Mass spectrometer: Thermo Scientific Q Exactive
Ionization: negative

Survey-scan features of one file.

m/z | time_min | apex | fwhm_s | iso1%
252.941 | 1.04 | 1.4e5 | 8 | -
225.026 | 1.04 | 5.2e4 | 5 | -
128.999 | 1.04 | 5.1e4 | 6 | -
254.938 | 1.04 | 4.7e4 | 10 | -
229.009 | 1.05 | 1.6e5 | 17 | -
276.978 | 1.05 | 7.0e4 | 18 | -
223.029 | 1.05 | 6.2e4 | 8 | -
344.975 | 1.06 | 6.1e4 | 17 | -
85.999 | 1.07 | 1.5e5 | 3 | -
197.958 | 1.10 | 1.3e5 | 16 | -
258.975 | 1.10 | 9.6e4 | 18 | -
239.059 | 1.10 | 7.4e4 | 19 | -
302.928 | 1.11 | 8.7e4 | 16 | -
108.022 | 1.13 | 6.0e4 | 13 | -
222.991 | 1.20 | 6.5e4 | 20 | -
189.030 | 1.20 | 3.9e4 | 72 | -
329.152 | 1.22 | 8.7e4 | 19 | -
330.919 | 1.22 | 8.2e4 | 20 | -
276.931 | 1.23 | 1.7e5 | 19 | -
300.968 | 1.23 | 1.3e5 | 20 | -
312.908 | 1.23 | 9.2e4 | 20 | -
187.107 | 1.24 | 6.7e4 | 101 | -
200.119 | 1.24 | 5.0e4 | 100 | -
221.104 | 1.25 | 1.2e5 | 100 | -
258.921 | 1.25 | 1.0e5 | 18 | -
169.087 | 1.25 | 8.2e4 | 31 | -
380.905 | 1.25 | 7.9e4 | 20 | -
157.087 | 1.25 | 7.4e4 | 39 | -
118.918 | 1.25 | 6.1e4 | 28 | -
125.097 | 1.25 | 4.6e4 | 28 | -
165.041 | 1.25 | 3.8e4 | 20 | -
336.898 | 1.29 | 1.1e5 | 73 | -
167.836 | 1.33 | 1.2e5 | 30 | -
108.022 | 1.33 | 3.9e4 | 11 | -
132.868 | 1.37 | 1.8e5 | 39 | -
169.833 | 1.37 | 1.1e5 | 30 | -
136.863 | 1.37 | 4.7e4 | 38 | -
120.987 | 1.37 | 4.0e4 | 9 | -
103.015 | 1.39 | 1.0e5 | 23 | -
124.984 | 1.40 | 2.6e5 | 19 | -
